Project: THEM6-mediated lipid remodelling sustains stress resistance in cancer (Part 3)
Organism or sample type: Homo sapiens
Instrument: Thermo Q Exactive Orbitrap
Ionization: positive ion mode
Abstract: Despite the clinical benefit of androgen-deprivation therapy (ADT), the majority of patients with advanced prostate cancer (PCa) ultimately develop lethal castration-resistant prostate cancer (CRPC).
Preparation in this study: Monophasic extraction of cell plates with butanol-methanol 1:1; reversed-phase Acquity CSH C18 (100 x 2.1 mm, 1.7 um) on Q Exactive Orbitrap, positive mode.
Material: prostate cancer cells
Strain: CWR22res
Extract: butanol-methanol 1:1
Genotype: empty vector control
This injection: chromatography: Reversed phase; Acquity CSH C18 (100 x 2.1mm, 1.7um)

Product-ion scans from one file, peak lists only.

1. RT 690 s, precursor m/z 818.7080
(184.073 100), (185.076 20), (186.077 15)

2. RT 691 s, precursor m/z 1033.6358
(97.941 18), (155.065 16), (248.910 19), (778.598 37), (837.680 100), (1014.064 23), (1025.256 24)

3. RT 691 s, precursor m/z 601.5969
(193.973 57), (314.276 100), (315.279 54), (362.015 59), (482.012 57)

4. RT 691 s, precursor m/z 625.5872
(53.060 55), (55.216 54), (68.336 55), (70.424 69), (72.376 71), (76.815 64), (91.295 85), (106.415 64), (115.455 74), (339.286 100), (480.060 73)

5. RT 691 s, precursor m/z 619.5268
(56.059 7), (318.950 10), (578.517 17), (619.526 100)

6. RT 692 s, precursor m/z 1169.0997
(145.999 16), (173.948 21), (313.273 100), (341.303 64), (449.161 21), (531.049 20), (537.523 33), (579.528 75), (771.215 21)

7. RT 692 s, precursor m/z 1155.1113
(187.914 40), (313.272 100), (720.962 53), (750.732 43), (884.919 51), (1007.059 51)

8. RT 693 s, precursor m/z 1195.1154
(201.998 23), (240.229 25), (313.272 100), (341.303 33), (394.743 27), (547.679 28), (563.537 33), (879.938 30), (1070.700 33)

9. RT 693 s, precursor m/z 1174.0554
(84.926 20), (577.515 38), (591.744 30), (619.521 100), (712.122 27)

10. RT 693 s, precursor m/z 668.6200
(80.052 75), (89.119 70), (151.827 77), (358.123 89), (515.618 88), (573.460 100), (653.567 86)

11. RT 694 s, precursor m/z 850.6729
(66.066 6), (87.991 6), (128.096 7), (262.905 16), (295.224 7), (389.019 8), (442.991 7), (586.819 8), (795.118 8), (850.671 100)

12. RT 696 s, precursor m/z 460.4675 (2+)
(75.709 10), (92.922 11), (183.396 13), (187.659 14), (314.329 14), (366.336 17), (460.466 100), (483.003 16)

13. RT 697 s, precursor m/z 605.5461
(64.985 27), (99.872 34), (112.885 31), (116.010 100), (474.481 46), (605.547 80)

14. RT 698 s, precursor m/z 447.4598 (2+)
(65.516 1), (71.086 2), (88.740 1), (91.292 2), (141.038 2), (268.298 9), (283.802 2), (296.808 4), (314.328 4), (340.321 10), (341.353 9), (405.827 2), (425.560 2), (438.454 10), (438.949 6), (447.458 100)

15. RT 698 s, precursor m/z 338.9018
(142.948 100)

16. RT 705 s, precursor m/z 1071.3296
(245.984 57), (272.933 64), (337.194 55), (355.069 100), (356.074 65), (582.875 65), (965.959 58), (991.912 68), (1001.940 68)

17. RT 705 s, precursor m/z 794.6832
(62.900 61), (136.048 66), (147.998 70), (159.998 75), (385.703 77), (647.967 100), (714.259 90)

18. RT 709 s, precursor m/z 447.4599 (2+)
(69.352 5), (229.221 5), (247.745 5), (268.300 7), (314.327 6), (340.322 14), (341.353 8), (438.451 6), (438.950 9), (447.459 100), (670.836 8)

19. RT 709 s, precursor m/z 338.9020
(142.948 100)

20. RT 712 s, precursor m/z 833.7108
(74.038 6), (93.034 6), (184.073 100), (185.076 34), (186.077 14), (196.923 7), (833.700 13)

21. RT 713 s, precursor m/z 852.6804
(76.934 20), (86.096 30), (146.981 21), (181.818 21), (629.619 23), (793.599 100), (852.672 86)

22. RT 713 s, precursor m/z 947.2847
(256.788 93), (446.315 99), (522.316 100), (582.311 98)

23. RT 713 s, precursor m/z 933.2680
(74.059 67), (130.021 71), (148.983 80), (396.200 82), (529.889 84), (540.084 89), (675.282 100), (722.043 87)

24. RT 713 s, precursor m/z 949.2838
(79.920 67), (93.962 83), (601.272 100), (699.314 100)

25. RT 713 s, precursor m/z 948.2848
(166.948 65), (360.884 100), (371.938 63), (379.802 64), (553.803 72), (755.382 77)

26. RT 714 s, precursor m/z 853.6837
(86.096 49), (331.260 35), (458.173 42), (791.217 43), (794.601 88), (853.677 100)

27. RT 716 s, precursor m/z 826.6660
(106.072 22), (184.041 24), (297.755 24), (320.991 26), (346.246 27), (422.138 28), (439.436 27), (493.045 26), (767.582 100), (805.974 31)

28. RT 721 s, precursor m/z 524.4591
(92.094 42), (105.069 44), (132.093 61), (144.093 69), (145.101 57), (253.195 54), (268.216 100), (328.199 51)

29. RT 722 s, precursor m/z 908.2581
(123.019 76), (132.055 76), (184.075 78), (190.860 73), (239.092 84), (280.726 71), (285.753 74), (330.860 79), (355.068 83), (369.792 83), (430.087 81), (431.083 100), (468.693 71), (530.547 80), (856.797 82)

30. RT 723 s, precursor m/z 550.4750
(52.024 48), (77.060 63), (87.077 59), (112.960 55), (253.193 100), (265.321 59)

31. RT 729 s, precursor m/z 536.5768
(70.934 2), (75.986 2), (289.103 3), (289.909 3), (532.290 3), (536.574 100)

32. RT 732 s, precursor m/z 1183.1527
(159.866 6), (208.953 5), (313.273 100), (502.120 5), (565.555 53), (741.399 5)

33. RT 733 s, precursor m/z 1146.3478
(166.825 79), (168.138 75), (185.811 90), (288.968 86), (534.881 90), (783.782 96), (854.095 100), (894.055 96)

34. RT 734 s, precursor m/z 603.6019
(98.937 23), (314.276 83), (315.279 100), (316.282 35), (356.142 27), (506.943 29), (568.565 57)

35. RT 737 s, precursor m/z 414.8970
(120.966 100), (218.943 13)

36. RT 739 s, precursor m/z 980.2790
(73.047 12), (91.058 13), (149.045 12), (167.055 21), (221.084 24), (225.042 22), (239.093 51), (276.976 9), (281.048 13), (295.102 18), (299.061 100), (355.069 62), (359.029 69), (415.032 37), (429.087 49), (443.388 10), (503.107 24), (652.288 12), (864.384 11)

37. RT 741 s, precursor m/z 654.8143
(123.149 6), (148.958 4), (164.930 5), (219.214 4), (262.906 100), (281.076 5), (360.881 12)

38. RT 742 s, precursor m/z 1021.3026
(94.025 66), (168.871 69), (169.938 76), (180.081 63), (806.956 83), (843.458 100)

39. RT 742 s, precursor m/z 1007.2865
(145.069 67), (163.890 79), (173.802 79), (295.873 77), (450.356 92), (496.372 91), (504.551 84), (761.701 95), (791.259 94), (905.394 100)

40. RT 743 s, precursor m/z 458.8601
(164.930 29), (244.896 11), (262.906 100), (352.138 5)
